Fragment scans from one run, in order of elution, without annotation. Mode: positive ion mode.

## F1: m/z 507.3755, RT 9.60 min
[507.376 1.000]
[370.337 0.022]
[365.116 0.016]
[335.262 0.015]
[325.332 0.020]
[324.331 0.022]
[314.280 0.020]
[313.281 0.094]
[251.135 0.030]
[196.108 0.015]
[195.104 0.113]

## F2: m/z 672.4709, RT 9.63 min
[672.469 0.587]
[670.971 0.045]
[670.451 0.049]
[614.403 0.195]
[613.396 0.503]
[575.514 0.045]
[507.377 0.049]
[490.410 0.185]
[489.403 0.484]
[489.338 0.034]
[469.419 0.044]
[468.424 0.190]
[467.420 0.496]
[449.333 0.052]
[385.182 0.048]
[274.261 0.035]
[185.082 0.035]
[184.078 0.708]
[184.022 0.035]
[164.997 0.054]
[155.146 0.052]
[147.988 0.049]
[146.985 1.000]
[86.099 0.097]

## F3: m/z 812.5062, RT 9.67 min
[672.484 0.110]
[671.482 0.113]
[590.396 0.129]
[555.396 0.077]
[484.382 0.088]
[483.378 0.219]
[468.387 0.189]
[467.384 0.562]
[439.384 0.074]
[438.378 0.136]
[437.373 0.073]
[409.340 0.074]
[395.323 0.226]
[367.292 0.273]
[354.284 0.136]
[313.279 0.131]
[311.230 0.105]
[282.286 0.075]
[255.164 0.161]
[239.239 0.090]
[227.133 0.158]
[185.081 0.076]
[184.077 1.000]
[171.070 0.114]
[158.061 0.082]
[142.029 0.113]
[124.017 0.063]
[109.104 0.073]

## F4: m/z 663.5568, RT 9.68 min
[520.454 0.161]
[519.451 0.352]
[263.242 0.022]
[186.082 0.024]
[185.082 0.053]
[184.077 1.000]
[183.181 0.035]

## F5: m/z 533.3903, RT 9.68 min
[533.393 1.000]
[365.115 0.125]
[339.300 0.056]
[253.141 0.045]
[251.135 0.054]
[195.105 0.138]

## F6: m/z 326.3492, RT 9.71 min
[326.348 1.000]
[285.299 0.043]
[284.301 0.124]
[184.078 0.028]
[102.089 0.020]
[88.079 0.066]

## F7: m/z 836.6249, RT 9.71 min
[514.521 0.043]
[513.518 0.317]
[512.514 0.819]
[496.510 0.056]
[495.506 0.367]
[494.503 1.000]
[477.497 0.022]
[476.494 0.051]
[274.280 0.119]
[257.272 0.039]
[256.269 0.264]
[238.258 0.061]

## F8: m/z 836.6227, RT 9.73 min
[514.520 0.050]
[513.517 0.291]
[512.514 0.750]
[496.511 0.072]
[495.507 0.369]
[494.504 1.000]
[477.495 0.021]
[476.494 0.059]
[383.250 0.027]
[275.283 0.023]
[274.280 0.102]
[257.272 0.042]
[256.269 0.281]
[238.258 0.072]

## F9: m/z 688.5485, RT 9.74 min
[688.557 0.021]
[670.529 0.073]
[626.466 0.027]
[509.483 0.055]
[508.481 0.119]
[493.490 0.037]
[492.483 0.054]
[491.477 0.074]
[490.474 0.172]
[479.479 0.022]
[478.475 0.100]
[313.279 0.026]
[282.284 0.033]
[272.263 0.025]
[265.281 0.025]
[264.274 0.141]
[255.255 0.035]
[254.254 0.105]
[238.254 0.021]
[237.245 0.162]
[236.243 0.755]
[225.243 0.036]
[224.242 0.194]
[185.078 0.042]
[184.077 1.000]
[125.002 0.024]
[121.101 0.021]

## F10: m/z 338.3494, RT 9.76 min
[338.349 0.382]
[321.323 0.201]
[303.311 0.166]
[264.276 0.237]
[236.244 0.407]
[184.078 1.000]
[163.152 0.136]
[149.135 0.267]
[142.125 0.136]
[139.115 0.178]
[135.120 0.378]
[128.110 0.160]
[125.099 0.202]
[125.003 0.210]
[121.104 0.317]
[114.094 0.296]
[111.119 0.166]
[111.083 0.186]
[109.104 0.181]
[107.088 0.213]
[100.079 0.218]
[97.104 0.328]
[97.068 0.157]
[95.088 0.221]
[93.072 0.149]
[83.088 0.290]
[81.073 0.121]
[69.072 0.141]

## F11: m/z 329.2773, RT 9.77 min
[265.280 0.024]
[264.276 0.245]
[256.268 0.044]
[237.247 0.103]
[236.243 0.474]
[185.076 0.039]
[184.078 1.000]
[149.063 0.029]
[125.002 0.232]
[98.987 0.042]
[86.099 0.047]
[82.069 0.022]

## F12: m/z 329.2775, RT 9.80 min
[327.352 0.039]
[265.279 0.022]
[264.277 0.199]
[256.268 0.025]
[237.246 0.092]
[236.243 0.530]
[186.081 0.020]
[185.084 0.077]
[184.078 1.000]
[125.003 0.223]
[98.989 0.022]
[86.098 0.086]
[82.067 0.044]

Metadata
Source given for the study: food metagenome
Acquired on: maXis
Preparation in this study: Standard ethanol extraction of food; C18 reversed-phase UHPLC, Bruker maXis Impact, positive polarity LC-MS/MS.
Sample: extract: ethanol; material: food; food item: butter; method: C18 RP-UHPLC, positive polarity, maXis Impact
Dataset: GFOP - Food - Plate9 complex
Keywords: Global FoodOmics, GFOP, food, complex, metabolome, microbiome
MassIVE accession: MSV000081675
